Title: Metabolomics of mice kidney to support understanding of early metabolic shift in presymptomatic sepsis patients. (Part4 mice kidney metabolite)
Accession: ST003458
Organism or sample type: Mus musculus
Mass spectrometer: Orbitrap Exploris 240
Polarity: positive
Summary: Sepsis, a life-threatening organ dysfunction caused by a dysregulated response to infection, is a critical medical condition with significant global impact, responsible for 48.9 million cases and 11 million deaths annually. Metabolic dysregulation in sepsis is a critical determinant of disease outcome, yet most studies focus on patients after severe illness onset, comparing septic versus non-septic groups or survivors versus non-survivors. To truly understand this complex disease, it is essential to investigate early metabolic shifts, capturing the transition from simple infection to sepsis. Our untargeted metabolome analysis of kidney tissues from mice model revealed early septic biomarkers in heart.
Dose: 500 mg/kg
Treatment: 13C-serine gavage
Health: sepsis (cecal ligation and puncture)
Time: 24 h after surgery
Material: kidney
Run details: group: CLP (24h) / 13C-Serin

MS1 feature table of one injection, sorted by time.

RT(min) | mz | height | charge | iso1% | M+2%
6.17 | 644.336 | 2.1e6 | - | - | -
6.17 | 336.232 | 1.8e6 | - | - | -
6.17 | 387.296 | 1.8e6 | - | - | -
6.17 | 405.217 | 1.6e6 | - | - | -
6.17 | 331.198 | 1.4e6 | - | - | -
6.17 | 714.451 | 1.3e6 | - | - | -
6.17 | 257.173 | 1.3e6 | - | - | -
6.17 | 227.079 | 1.2e6 | - | - | -
6.17 | 582.348 | 1.2e6 | - | - | -
6.17 | 834.361 | 1.1e6 | 2 | 99 | -
6.17 | 528.278 | 1.0e6 | - | - | -
6.17 | 373.245 | 9.7e5 | - | - | -
6.17 | 773.762 | 9.0e5 | 3 | 134 | -
6.17 | 72.081 | 8.9e5 | - | - | -
6.17 | 130.086 | 8.9e5 | - | - | -
6.17 | 400.201 | 8.8e5 | - | - | -
6.17 | 677.391 | 8.7e5 | 3 | 112 | -
6.17 | 433.243 | 8.5e5 | - | - | -
6.17 | 443.754 | 6.1e5 | - | - | -
6.17 | 474.743 | 6.0e5 | - | - | -
6.17 | 478.244 | 5.1e5 | - | - | -
6.17 | 598.348 | 4.8e5 | - | - | -
6.17 | 419.244 | 4.1e5 | - | - | -
6.17 | 396.177 | 3.8e5 | - | - | -
6.18 | 425.583 | 3.0e6 | 3 | 73 | -
6.18 | 487.324 | 2.3e6 | 1 | 25 | -
6.18 | 368.229 | 2.2e6 | - | - | -
6.18 | 312.153 | 1.6e6 | - | - | -
6.18 | 477.329 | 1.3e6 | - | - | -
6.18 | 613.885 | 1.2e6 | 2 | 74 | -
6.18 | 575.768 | 1.2e6 | 2 | 65 | -
6.18 | 269.147 | 1.1e6 | - | - | -
6.18 | 554.797 | 1.0e6 | 2 | 60 | -
6.18 | 535.796 | 7.9e5 | 2 | 50 | -
6.18 | 201.123 | 7.7e5 | - | - | -
6.18 | 336.179 | 7.6e5 | - | - | -
6.18 | 134.081 | 7.0e5 | - | - | -
6.18 | 520.335 | 5.6e5 | - | - | -
6.18 | 580.573 | 5.6e5 | - | - | -
6.18 | 566.318 | 5.1e5 | - | - | -
6.18 | 754.754 | 5.1e5 | 3 | 171 | -
6.18 | 542.294 | 4.7e5 | 2 | 52 | -
6.18 | 291.175 | 3.9e5 | - | - | -
6.19 | 475.251 | 2.0e6 | - | - | -
6.19 | 434.257 | 1.8e6 | 2 | 46 | -
6.19 | 429.234 | 1.4e6 | - | - | -
6.19 | 329.224 | 1.4e6 | - | - | -
6.19 | 497.233 | 1.3e6 | - | - | -
6.19 | 117.055 | 9.9e5 | - | - | -
6.19 | 648.026 | 9.0e5 | 3 | 96 | -
6.19 | 470.772 | 6.8e5 | 2 | 66 | -
6.19 | 416.756 | 6.6e5 | - | - | -
6.19 | 320.182 | 6.6e5 | - | - | -
6.19 | 144.065 | 6.0e5 | - | - | -
6.19 | 867.505 | 4.4e5 | - | - | -
6.20 | 382.227 | 2.8e6 | 2 | 41 | -
6.20 | 439.267 | 2.7e6 | - | - | -
6.20 | 259.105 | 1.8e6 | - | - | -
6.20 | 410.720 | 1.4e6 | - | - | -
6.20 | 185.128 | 1.1e6 | - | - | -
6.20 | 671.376 | 9.1e5 | - | - | -
6.20 | 473.241 | 8.7e5 | - | - | -
6.20 | 361.208 | 6.7e5 | - | - | -
6.20 | 673.371 | 6.2e5 | - | - | -
6.20 | 500.296 | 5.9e5 | 2 | 77 | -
6.20 | 432.245 | 5.7e5 | - | - | -
6.20 | 572.348 | 4.7e5 | - | - | -
6.20 | 346.180 | 4.0e5 | - | - | -
6.21 | 692.918 | 3.0e6 | 2 | 66 | -
6.21 | 289.116 | 2.8e6 | 1 | 12 | -
6.21 | 243.134 | 2.6e6 | - | - | -
6.21 | 473.761 | 2.5e6 | 2 | 45 | -
6.21 | 304.187 | 2.3e6 | - | - | -
6.21 | 424.217 | 2.2e6 | - | - | -
6.21 | 421.764 | 2.0e6 | - | - | -
6.21 | 326.169 | 1.8e6 | - | - | -
6.21 | 401.203 | 1.7e6 | - | - | -
6.21 | 261.144 | 1.7e6 | - | - | -
6.21 | 294.145 | 1.4e6 | - | - | -
6.21 | 502.251 | 1.2e6 | - | - | -
6.21 | 444.318 | 1.2e6 | - | - | -
6.21 | 393.727 | 9.5e5 | - | - | -
6.21 | 735.403 | 8.5e5 | 2 | 60 | -
6.21 | 407.266 | 8.1e5 | - | - | -
6.21 | 696.387 | 7.8e5 | - | - | -
6.21 | 503.251 | 7.8e5 | - | - | -
6.21 | 249.123 | 5.5e5 | - | - | -
6.21 | 375.224 | 4.7e5 | - | - | -
6.21 | 606.336 | 4.3e5 | - | - | -
6.22 | 599.391 | 2.7e6 | 1 | 32 | -
6.22 | 472.324 | 2.6e6 | 1 | 28 | -
6.22 | 265.122 | 2.4e6 | - | - | -
6.22 | 593.345 | 2.3e6 | 3 | 99 | -
6.22 | 379.877 | 2.3e6 | 3 | 54 | -
6.22 | 317.182 | 2.0e6 | - | - | -
6.22 | 339.164 | 2.0e6 | - | - | -
6.22 | 580.334 | 1.8e6 | 2 | 58 | -
6.22 | 292.692 | 1.6e6 | - | - | -
6.22 | 643.415 | 1.3e6 | - | - | -
6.22 | 772.866 | 1.1e6 | 2 | 76 | -
